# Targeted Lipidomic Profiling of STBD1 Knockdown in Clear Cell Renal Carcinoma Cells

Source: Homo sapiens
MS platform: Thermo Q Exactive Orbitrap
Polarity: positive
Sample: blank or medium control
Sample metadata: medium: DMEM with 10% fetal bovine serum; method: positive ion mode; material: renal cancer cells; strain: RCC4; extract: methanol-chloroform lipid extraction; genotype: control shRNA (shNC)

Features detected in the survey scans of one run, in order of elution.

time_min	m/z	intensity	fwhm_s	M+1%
9.36	913.5780	1.4e5	8	51
9.36	592.5671	1.3e5	8	35
9.36	935.5608	7.0e4	8	-
9.36	226.9513	6.4e4	24	-
9.36	926.5862	4.1e4	8	-
9.36	425.1973	3.8e4	24	-
9.39	858.5982	3.3e5	13	52
9.39	792.5933	2.0e5	10	-
9.39	814.5109	1.6e5	6	-
9.39	908.6227	1.1e5	10	47
9.39	891.5968	1.1e5	6	54
9.39	892.5264	6.8e4	8	-
9.39	821.5841	6.8e4	14	-
9.39	206.1901	2.9e4	13	-
9.41	770.5637	1.1e5	6	-
9.41	748.5244	1.1e5	6	-
9.41	707.4914	9.3e4	6	-
9.41	686.4387	8.3e4	6	-
9.41	676.5275	7.2e4	8	-
9.44	770.0614	3.6e5	6	-
9.44	1516.1294	3.1e5	8	108
9.44	884.6137	2.3e5	9	-
9.44	918.5420	2.1e5	21	-
9.44	834.5238	1.7e5	17	63
9.44	818.6385	1.6e5	17	-
9.44	704.5582	1.2e5	13	-
9.44	774.5365	1.0e5	16	-
9.47	1494.1472	3.9e5	8	108
9.47	760.6784	3.2e5	13	67
9.47	1149.8526	2.3e5	9	-
9.47	267.1952	1.0e5	51	-
9.47	540.4467	7.9e4	14	-
9.49	1542.6490	2.4e5	6	-
9.49	1573.1232	2.2e5	6	-
9.49	730.5743	2.1e5	11	42
9.49	1550.1386	1.9e5	8	98
9.49	1611.1345	1.7e5	11	-
9.49	844.5377	1.3e5	14	-
9.49	817.5783	1.2e5	9	-
9.49	496.4214	1.0e5	6	-
9.49	757.6252	9.4e4	13	-
9.49	295.2268	8.8e4	186	-
9.49	738.5776	8.5e4	8	-
9.52	759.5813	3.4e5	8	-
9.52	1556.1566	2.6e5	6	-
9.52	799.6043	1.9e5	25	-
9.52	824.6173	1.1e5	13	-
9.52	1513.1952	1.0e5	8	-
9.52	554.5872	1.0e5	56	-
9.52	705.5894	9.9e4	14	-
9.52	1599.1139	8.3e4	16	-
9.52	255.1951	7.8e4	36	-
9.52	512.4160	6.8e4	40	-
9.54	852.5610	2.3e5	21	34
9.54	1559.1271	1.4e5	8	-
9.54	778.5699	1.4e5	14	-
9.57	1347.1004	2.9e5	6	-
9.57	1188.3719	2.5e5	8	151
9.57	735.8390	1.7e5	8	-
9.57	1610.1344	1.6e5	14	-
9.57	1201.3781	1.4e5	6	-
9.57	870.5519	8.1e4	13	-
9.57	235.2053	6.3e4	45	-
9.59	809.0844	2.6e5	11	-
9.59	786.6616	2.6e5	9	-
9.59	859.6005	2.0e5	10	-
9.59	804.5774	1.8e5	6	-
9.59	813.9728	1.7e5	6	-
9.59	759.6318	1.5e5	6	-
9.59	793.5923	1.1e5	13	-
9.59	736.7911	1.1e5	10	-
9.62	772.5243	2.7e5	8	41
9.62	776.5594	1.8e5	8	-
9.62	702.5395	9.4e4	22	-
9.65	866.5416	3.6e5	14	84
9.65	893.5593	1.7e5	16	67
9.65	884.6120	8.5e4	8	-
9.65	1012.5463	5.0e4	8	-
9.67	792.5922	2.0e5	14	-
9.67	692.5236	1.6e5	8	-
9.67	944.5579	1.1e5	13	73
9.67	844.6562	1.1e5	11	-
9.67	843.5854	5.4e4	8	-
9.67	986.5291	4.9e4	6	-
9.67	241.2159	4.6e4	8	-
9.70	710.5932	2.6e5	6	-
9.70	755.5749	5.5e4	10	-
9.70	454.2318	4.7e4	7	-
9.70	838.5574	4.1e4	7	-
9.70	527.4353	3.9e4	10	-
9.70	226.9511	3.8e4	7	-
9.73	586.5173	2.0e5	7	-
9.73	820.6451	1.9e5	10	50
9.73	546.5247	1.3e5	7	-
9.73	820.5840	1.3e5	10	60
9.73	748.5283	9.9e4	7	-
9.73	288.9217	6.7e4	8	-
9.73	502.3165	4.1e4	7	-
9.73	269.2473	3.4e4	7	-
9.75	762.5017	3.1e5	8	40
9.75	818.6052	2.7e5	11	45
9.75	758.6058	1.4e5	21	-
9.75	255.2315	4.7e4	10	-
9.75	407.3329	4.5e4	8	-
9.78	577.5178	3.3e5	9	41
9.78	688.5276	1.4e5	11	-
9.78	842.6264	1.4e5	6	-
9.78	1548.0949	1.1e5	13	87
9.78	888.6490	7.5e4	11	-
9.81	468.3898	9.6e4	30	-
9.81	286.2377	8.2e4	156	-
9.81	239.1487	6.7e4	54	-
9.81	341.2322	6.3e4	25	-
9.81	313.2371	6.1e4	28	-
9.81	1527.1216	5.9e4	9	-
9.81	377.3257	5.0e4	19	-
9.83	531.4982	2.9e5	9	78
9.83	780.5678	2.7e5	5	-
9.83	812.5167	2.4e5	6	-
9.83	551.3261	2.3e5	8	-
9.83	1440.8945	2.2e5	5	-
9.83	1511.0885	1.7e5	8	-
9.83	1462.8779	1.5e5	6	-
9.83	581.1436	1.4e5	6	-
9.83	290.2687	1.2e5	22	-
9.83	1574.1061	1.2e5	11	-
9.83	693.5634	1.2e5	13	-
9.83	664.2643	9.6e4	6	-
9.83	627.5351	8.5e4	8	-
9.83	293.2110	6.9e4	124	-
9.83	209.1531	5.6e4	13	-
9.86	400.3974	3.7e5	11	54
9.86	638.6085	2.4e5	8	-
9.86	1488.1009	1.5e5	8	-
9.86	799.7872	1.2e5	11	52
9.86	765.8125	1.0e5	6	-
9.86	685.4669	9.1e4	9	-
9.86	241.1795	7.1e4	30	-
9.86	394.3526	6.6e4	22	-
9.86	489.9441	6.5e4	13	-
9.86	754.5371	5.7e4	16	-
9.89	856.5059	1.9e5	14	61
9.89	850.4870	6.9e4	6	-
9.89	845.6755	6.2e4	9	-
9.89	283.2268	6.0e4	244	-
9.89	283.1904	5.2e4	176	-
9.89	243.1225	4.6e4	21	-
9.91	1263.8315	3.0e5	6	68
9.91	1285.8138	2.5e5	5	-
9.91	562.9569	1.6e5	6	-
9.91	924.4935	7.8e4	20	71
9.91	759.6094	4.8e4	17	-
9.94	1237.8158	1.4e5	8	56
9.94	520.5819	5.4e4	6	-
9.94	555.5908	4.3e4	10	-
9.94	884.6157	3.6e4	16	-
9.97	842.6037	2.0e5	13	43
9.97	537.5361	1.5e5	6	36
9.97	1224.9644	8.8e4	6	93
9.97	522.5248	5.7e4	6	-
9.97	638.6570	5.1e4	6	-
9.97	858.5979	2.3e4	10	-
9.99	764.6377	2.0e5	8	49
9.99	578.4914	1.3e5	6	-
9.99	454.9224	7.9e4	6	77
9.99	841.5287	3.4e4	13	-
9.99	344.2281	2.7e4	21	-
9.99	690.5441	2.5e4	8	-
9.99	330.3367	2.4e4	41	-
9.99	330.2638	2.3e4	14	-
9.99	201.1486	2.2e4	11	-
9.99	257.1745	1.7e4	11	-
10.02	750.5906	6.5e4	8	31
10.02	837.6200	4.6e4	11	-
10.02	808.5484	3.0e4	8	-
10.02	850.6323	2.6e4	13	-
10.02	731.7132	2.2e4	11	-
10.02	213.1483	1.7e4	13	-
10.04	820.5232	2.8e5	8	54
10.04	754.7280	1.3e5	8	55
10.04	888.5109	8.8e4	8	48
10.04	902.5875	7.7e4	10	58
10.04	804.5766	5.6e4	14	49
10.04	956.4983	4.7e4	5	-
10.04	252.2039	4.5e4	85	-
10.04	878.4816	3.5e4	6	-
10.04	792.5557	3.0e4	8	-
10.04	846.6331	2.7e4	37	-
10.04	249.1848	2.5e4	29	-
10.04	285.2424	2.4e4	40	-
10.04	882.4922	2.4e4	10	-
10.04	422.3032	2.4e4	38	-
10.04	477.3806	2.3e4	17	-
10.04	290.2114	1.9e4	27	-
10.04	252.2320	1.8e4	14	-
10.07	767.5769	3.2e5	11	-
10.07	812.5523	7.0e4	21	58
10.07	860.6159	6.7e4	17	55
10.07	816.5866	5.7e4	16	57
10.07	854.5419	4.8e4	14	-
10.07	815.6269	4.6e4	19	-
10.07	781.6453	3.8e4	8	-
10.07	502.3739	2.0e4	14	-
10.07	469.3931	1.8e4	9	-
10.07	353.2685	1.8e4	19	-
10.10	838.6327	2.5e5	17	55
10.10	640.6245	1.4e5	8	-
10.10	864.5712	1.3e5	13	52
10.10	421.4014	1.1e5	6	-
10.10	727.5468	1.0e5	8	-
10.10	748.5297	5.4e4	8	33
10.10	881.5614	3.7e4	14	-
10.10	220.9345	3.1e4	43	-
10.10	278.8932	3.1e4	38	-
10.10	770.5103	2.9e4	13	-
10.10	932.5593	2.4e4	10	-
10.10	258.2792	2.0e4	10	-
10.12	822.5985	3.0e5	14	49
10.12	730.6199	2.2e5	8	-
10.12	538.5927	7.3e4	6	-
10.12	605.6346	7.2e4	8	-
10.12	509.5854	4.9e4	6	-
10.12	834.5605	4.9e4	16	60
10.12	438.1972	2.8e4	41	-
10.12	363.3106	1.6e4	19	-
10.15	607.5667	9.0e4	6	-
10.15	1490.9099	8.0e4	6	75
10.15	890.5860	7.3e4	11	55
10.15	824.6442	6.2e4	24	-
10.15	878.5466	3.2e4	13	-
10.15	264.1956	2.6e4	43	-
10.15	261.1311	2.3e4	10	-
10.18	574.5177	2.9e5	8	43
10.18	810.5600	1.2e5	14	54
10.18	534.5252	1.2e5	6	-
10.18	1468.9260	9.7e4	11	97
10.18	663.4949	9.7e4	8	50
10.18	915.5940	9.6e4	8	57
10.18	552.5358	7.3e4	6	-
10.18	793.5923	6.6e4	25	-
10.18	715.7193	6.0e4	8	41
10.18	720.6564	3.6e4	11	-
10.18	440.2167	3.3e4	43	-
10.18	262.1802	1.8e4	16	-
10.20	633.5823	3.1e5	8	41
10.20	540.5356	1.7e5	8	51
10.20	562.5177	1.7e5	6	-
10.20	758.5435	1.0e5	13	50
10.20	848.6538	7.7e4	21	61
10.20	893.6124	6.7e4	8	43
10.20	937.5757	6.0e4	8	-
10.20	910.6391	5.9e4	6	-
10.20	616.5647	5.9e4	6	-
10.20	820.5856	5.0e4	8	51
10.20	628.4995	3.0e4	43	-
10.20	385.2945	2.3e4	22	-
10.20	272.2583	2.1e4	22	-
10.20	868.5178	2.0e4	11	-
10.20	310.2364	1.9e4	8	-
10.20	280.2636	1.9e4	16	-
10.20	399.3473	1.8e4	24	-
10.20	785.6246	1.7e4	16	-
10.23	801.5640	9.9e4	9	-
10.23	890.5251	3.0e4	14	-
10.23	243.1591	2.2e4	30	-
10.23	958.5122	1.8e4	8	-
10.26	689.5115	8.4e4	8	-
10.26	826.5457	7.3e4	14	60
10.26	1265.8477	6.5e4	6	86
10.26	1287.8286	6.0e4	8	99
10.26	1154.7554	4.9e4	6	56
10.26	812.6988	3.8e4	5	-
10.26	774.0566	3.5e4	6	-
10.26	894.5335	3.2e4	8	-
10.26	706.5383	3.1e4	35	-
10.26	843.5790	2.2e4	13	-
10.26	430.9140	2.2e4	22	-
10.26	898.5466	2.1e4	9	-
10.26	241.1433	2.1e4	25	-
10.28	836.5758	2.7e5	16	45
10.28	676.5280	1.4e5	11	36
10.28	804.5906	7.8e4	8	53
10.28	904.5624	6.8e4	11	57
10.28	452.4829	6.7e4	6	-
10.28	830.5589	3.3e4	21	-
10.28	784.6227	2.9e4	17	-
10.28	1132.7728	2.9e4	6	-
10.28	972.5507	2.8e4	6	-
10.28	698.5096	2.8e4	6	-
10.28	966.5327	1.7e4	11	-
10.31	296.2301	2.0e4	21	-
10.31	886.5916	2.0e4	8	-
10.31	300.2534	1.7e4	19	-
10.33	784.5603	2.3e5	16	51
10.33	792.5522	1.2e5	8	45
10.33	751.4067	7.5e4	8	-
10.33	814.5338	6.5e4	8	-
10.33	752.4083	6.0e4	9	-
10.33	862.5919	4.4e4	22	45
10.33	213.1121	2.9e4	41	-
10.33	812.5426	2.8e4	22	-
10.36	822.6375	3.8e5	27	63
10.36	754.5352	9.7e4	8	44
10.36	826.6325	6.9e4	14	51
10.36	804.4659	4.6e4	11	-
10.36	882.4828	4.2e4	11	81
10.36	776.5166	4.0e4	8	-
10.36	1493.1099	3.9e4	6	-
10.36	536.5768	3.5e4	13	-
10.36	490.4468	3.2e4	42	-
10.36	327.2166	2.8e4	21	-
10.36	740.4944	2.7e4	6	-
10.36	876.4659	2.6e4	9	-
10.36	978.8832	2.4e4	24	81
10.36	292.2271	2.3e4	41	-
10.36	225.1848	2.0e4	18	-
10.36	261.2213	1.8e4	37	-
10.39	818.6036	2.6e5	14	63
10.39	758.5709	2.1e5	11	37
10.39	1123.9030	1.9e5	6	70
10.39	844.6200	1.6e5	11	61
10.39	814.4955	1.3e5	9	42
10.39	561.5247	1.1e5	9	40
10.39	339.2893	8.6e4	9	-
10.39	480.3091	7.8e4	9	-
10.39	864.5111	7.4e4	9	50
10.39	593.6349	7.3e4	6	-
10.39	462.2978	6.4e4	8	-
10.39	563.9584	6.1e4	6	-
10.39	808.4789	5.1e4	11	-
10.39	611.5408	5.1e4	6	-
10.39	804.6636	5.0e4	11	-
10.39	803.6636	4.8e4	8	-
10.39	1454.0980	4.0e4	6	-
10.39	484.2827	3.6e4	8	-
10.39	392.2886	3.5e4	32	-
10.39	364.2608	3.5e4	8	-
10.39	502.2932	2.9e4	8	-
10.39	432.2385	2.8e4	45	-
10.39	872.4533	2.4e4	11	-
10.39	262.1801	2.4e4	14	-
10.39	211.1692	2.2e4	16	-
10.39	341.2684	1.8e4	16	-
10.41	796.5239	3.1e5	9	48
10.41	665.5338	7.7e4	8	-
10.41	932.4978	5.1e4	8	-
10.41	853.6791	4.7e4	6	-
10.41	430.4266	4.5e4	6	-
10.41	854.4829	4.5e4	6	-
10.41	474.2854	4.0e4	36	-
10.41	858.4936	3.3e4	8	-
10.41	226.1800	3.2e4	40	-
10.41	848.6149	3.0e4	9	-
10.41	217.1950	2.6e4	37	-
10.41	644.4951	2.3e4	37	-
10.41	780.5510	2.3e4	13	-
10.41	358.3680	2.3e4	43	-
10.41	258.2791	2.1e4	18	-
10.41	262.2529	2.0e4	34	-
10.41	791.8102	1.8e4	24	-
10.41	312.2532	1.8e4	19	-
10.44	800.5584	2.4e5	16	51
10.44	750.5396	1.5e5	6	52
10.44	822.5393	1.2e5	9	72
10.44	772.5258	1.2e5	11	53
10.44	890.6638	1.2e5	16	58
10.44	678.5440	1.1e5	8	35
10.44	940.6713	6.7e4	6	-
10.44	473.2651	4.6e4	45	-
10.44	502.3168	4.5e4	26	-
10.44	912.6454	3.5e4	14	-
10.44	576.4183	3.3e4	14	-
10.44	271.1902	2.7e4	10	-
10.44	227.1639	2.6e4	38	-
10.44	806.6045	2.5e4	22	-
10.44	261.1310	2.4e4	8	-
10.44	309.2058	2.3e4	25	-
10.44	255.1588	1.9e4	25	-
10.44	295.9567	1.8e4	13	-
10.47	563.4625	3.4e5	11	40
10.47	659.5975	6.9e4	8	-
10.47	840.5116	3.2e4	13	-
10.47	424.8970	2.2e4	38	-
10.47	537.5229	2.2e4	9	-
10.47	344.2282	2.1e4	15	-
10.47	888.6384	1.9e4	8	-
10.49	725.5608	2.4e4	16	-
10.52	352.2462	1.7e4	13	-
10.55	864.6481	2.9e5	18	55
10.55	589.4810	2.7e5	8	35
10.55	748.5228	1.0e5	10	44
10.55	886.6306	8.3e4	18	59
10.55	636.6773	7.9e4	13	-
10.55	992.7017	6.5e4	11	-
10.55	605.4546	6.2e4	7	-
10.55	639.4968	6.0e4	7	-
10.57	852.5692	2.6e5	10	45
10.57	726.5416	1.8e5	11	46
10.57	759.6383	1.7e5	10	41
10.57	798.5393	1.1e5	11	-
